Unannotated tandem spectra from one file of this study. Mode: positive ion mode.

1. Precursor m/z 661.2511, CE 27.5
strong (>30%): 497.182 629.225 661.251
medium (5-30%): 453.157 454.163 468.185 469.194 482.149 483.160 496.175 498.186 514.183 524.168 528.204 556.195 569.204 597.199 630.227
weak (<5%): 440.186 467.182 481.152 515.193

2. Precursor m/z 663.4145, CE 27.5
strong (>30%): 351.185 369.195 663.415
medium (5-30%): 56.965 128.986 197.012 199.064 215.023 217.075 229.075 239.059 240.067 247.085 257.070 258.078 276.088 333.173 387.206 392.211
weak (<5%): 110.976 129.994 275.080

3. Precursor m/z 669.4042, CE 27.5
strong (>30%): 349.169 367.179
medium (5-30%): 197.012 257.070 258.078 276.088 331.158 390.195 669.405
weak (<5%): 56.966 110.976 128.986 199.064 215.023 217.075 229.075 239.059 240.067 350.172

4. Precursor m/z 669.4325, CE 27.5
strong (>30%): 357.201
weak (<5%): 173.055 245.076 358.205

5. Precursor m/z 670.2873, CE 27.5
strong (>30%): 670.287
medium (5-30%): 407.224 433.204 434.210 435.218 521.256 549.250 581.276 609.271
weak (<5%): 391.193 405.165 419.180 420.189 421.200 447.220 462.202 463.211 475.213 535.229 550.253 582.282 610.273

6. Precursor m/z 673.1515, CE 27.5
strong (>30%): 182.045 199.071
medium (5-30%): 80.050 136.039 136.052 137.047 164.034
weak (<5%): 108.045 165.042

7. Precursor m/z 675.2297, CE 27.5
strong (>30%): 400.153 429.193 544.232 571.219 588.222
medium (5-30%): 385.129 399.145 413.161 414.168 427.181 428.186 444.142 455.172 473.181 483.166 501.174 560.227 572.222 589.224 629.223 657.219 675.228

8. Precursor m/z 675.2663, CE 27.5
strong (>30%): 675.266
medium (5-30%): 495.167 496.174 497.182 555.187 660.243
weak (<5%): 444.181 445.187 457.149 469.153 471.164 480.141 481.146 482.158 483.166 485.184 498.194 513.175 573.239 617.223 643.240 645.220

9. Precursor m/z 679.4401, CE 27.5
strong (>30%): 351.214
medium (5-30%): 253.129 352.218
weak (<5%): 100.113 215.112 333.190 369.213

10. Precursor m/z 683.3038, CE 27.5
strong (>30%): 683.304
medium (5-30%): 521.251
weak (<5%): 69.928 70.066 377.201

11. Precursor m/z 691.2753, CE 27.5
strong (>30%): 660.254 691.273
medium (5-30%): 513.190 601.243 659.247 661.262
weak (<5%): 67.055 79.055 81.070 93.071 105.070 126.039 192.812 514.199 555.204 573.211 585.210 599.225 600.235 611.228 631.259 677.932

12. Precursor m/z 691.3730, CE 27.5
strong (>30%): 255.090 273.101 365.163 383.174 691.372
medium (5-30%): 56.966 199.064 237.080 243.090 278.107 283.085 329.142 347.153 406.190
weak (<5%): 173.049 203.059 239.095 257.107 295.085 627.208 659.235 673.362

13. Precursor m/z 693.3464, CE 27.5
strong (>30%): 693.345
weak (<5%): 86.908 105.024 152.874 243.849 315.678 456.500

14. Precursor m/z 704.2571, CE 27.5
strong (>30%): 509.183 537.178 541.209 569.204 601.230 704.256
medium (5-30%): 256.263 411.146 412.154 425.161 426.169 427.177 440.187 441.194 442.189 455.164 573.234 602.235 644.235 654.265 672.230 676.261

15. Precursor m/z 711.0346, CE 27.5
strong (>30%): 283.000 284.001 284.998 301.011 302.011 303.009 401.013 403.010 427.011 443.025 445.022 551.012 569.023 609.003 651.014
medium (5-30%): 259.000 260.999 402.014 425.012 444.025 527.013 542.993

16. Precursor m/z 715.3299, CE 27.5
strong (>30%): 715.330
weak (<5%): 56.966 58.059 67.055 79.056 81.070 93.070 95.049 98.976 105.070 110.976 112.991 125.060 149.012 158.997 181.123 188.884 189.007 321.051 492.437

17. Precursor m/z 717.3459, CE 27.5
strong (>30%): 717.345
weak (<5%): 67.055 79.017 79.056 86.097 98.976 104.107 184.074 335.222 481.983 569.217 575.395 632.946

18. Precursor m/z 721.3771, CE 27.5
strong (>30%): 721.376
medium (5-30%): 184.074
weak (<5%): 60.082 67.055 69.071 79.055 81.071 86.097 95.086 105.071 125.000 261.096 321.167 549.264

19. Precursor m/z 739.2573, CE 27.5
strong (>30%): 739.257
weak (<5%): 65.970 105.071 131.116 137.060 175.037 261.892 289.703 577.199

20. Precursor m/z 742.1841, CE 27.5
strong (>30%): 136.062
medium (5-30%): 268.104

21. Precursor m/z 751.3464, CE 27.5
strong (>30%): 531.239 591.260
medium (5-30%): 415.192 429.208 444.234 457.246 485.237 515.245 559.234 592.262
weak (<5%): 430.217 442.216 443.226 459.212 472.224 486.198 503.243 532.239

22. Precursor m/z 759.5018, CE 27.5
strong (>30%): 391.245
weak (<5%): 392.248

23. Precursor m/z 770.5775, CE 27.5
strong (>30%): 256.263
medium (5-30%): 81.071 95.086 238.253
weak (<5%): 55.055 67.055 69.071 70.066 83.086 109.102

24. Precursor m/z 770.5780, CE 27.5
strong (>30%): 256.263
medium (5-30%): 81.071 95.086 238.253
weak (<5%): 55.055 67.055 69.071 70.066 83.086 109.102 257.267

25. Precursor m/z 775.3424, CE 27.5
strong (>30%): 98.976 131.002 158.996 170.996 189.007 293.054 321.049 455.107 715.321
medium (5-30%): 56.966 110.976 112.991 116.986 128.986 143.002 149.012 177.007 219.018 261.028 279.039 317.179 437.096

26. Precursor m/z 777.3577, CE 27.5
strong (>30%): 98.976 158.997 170.997 177.007 189.007 293.054 321.049 455.107 717.336
medium (5-30%): 56.966 110.975 112.991 116.986 128.986 131.002 149.012 219.017 261.028 279.039 319.194 337.205 437.097

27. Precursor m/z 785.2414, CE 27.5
strong (>30%): 785.241
weak (<5%): 121.999 147.963 363.383 440.845 779.138

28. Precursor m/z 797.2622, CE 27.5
strong (>30%): 797.262
medium (5-30%): 572.186
weak (<5%): 75.048 163.040 185.043 209.898 231.064 337.089 357.736 377.136 409.124 419.132 543.182 553.166 557.165 571.178 573.197 635.211

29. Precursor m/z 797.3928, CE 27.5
strong (>30%): 409.183 411.199
weak (<5%): 410.187 412.202

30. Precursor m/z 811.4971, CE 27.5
strong (>30%): 811.498
medium (5-30%): 61.029 81.070 95.086 315.194 385.704 533.270 592.629 771.360
weak (<5%): 69.034 247.311 279.777

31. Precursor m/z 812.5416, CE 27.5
strong (>30%): 86.097 104.108 459.248 518.322
medium (5-30%): 60.082 125.000 146.982 184.073 313.274
weak (<5%): 57.071 71.074 71.086 753.449

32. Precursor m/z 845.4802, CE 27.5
strong (>30%): 845.482
weak (<5%): 116.147 193.907 389.467

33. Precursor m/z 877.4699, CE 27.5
strong (>30%): 877.471
weak (<5%): 67.055 70.066 79.055 81.071 86.097 91.055 93.070 97.029 104.108 149.024 184.074 193.049 301.084 484.078 516.323 615.532

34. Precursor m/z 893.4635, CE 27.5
strong (>30%): 893.468
weak (<5%): 67.055 69.034 69.071 73.029 79.055 81.071 85.029 91.040 91.055 93.071 97.029 101.024 105.071 107.086 119.087 121.102 243.085 349.170 551.286 831.481 875.478

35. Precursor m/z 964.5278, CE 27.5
strong (>30%): 675.266
medium (5-30%): 483.166 497.182 643.240 644.248 657.255
weak (<5%): 469.147 482.158 511.197 555.186 660.244

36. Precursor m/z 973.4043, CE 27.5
strong (>30%): 393.188 603.205

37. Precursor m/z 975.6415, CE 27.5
strong (>30%): 184.073
medium (5-30%): 86.097 125.000 522.356
weak (<5%): 104.107

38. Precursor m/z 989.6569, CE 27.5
strong (>30%): 184.073
medium (5-30%): 86.097 125.000 522.356
weak (<5%): 104.107

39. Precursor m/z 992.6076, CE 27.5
strong (>30%): 337.274
medium (5-30%): 69.071 81.071 95.086 478.292
weak (<5%): 79.055 83.086 93.071 109.102

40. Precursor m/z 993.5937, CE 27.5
strong (>30%): 184.073
medium (5-30%): 86.097 125.000 518.324
weak (<5%): 104.107

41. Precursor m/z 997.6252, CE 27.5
strong (>30%): 184.073
medium (5-30%): 86.097 125.000 520.340

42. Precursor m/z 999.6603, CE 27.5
strong (>30%): 359.189 377.200 679.424
medium (5-30%): 341.178 382.205 395.210 661.413 720.450
weak (<5%): 199.028 643.403

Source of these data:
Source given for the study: Sagittaria trifolia
MS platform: Q Exactive
Data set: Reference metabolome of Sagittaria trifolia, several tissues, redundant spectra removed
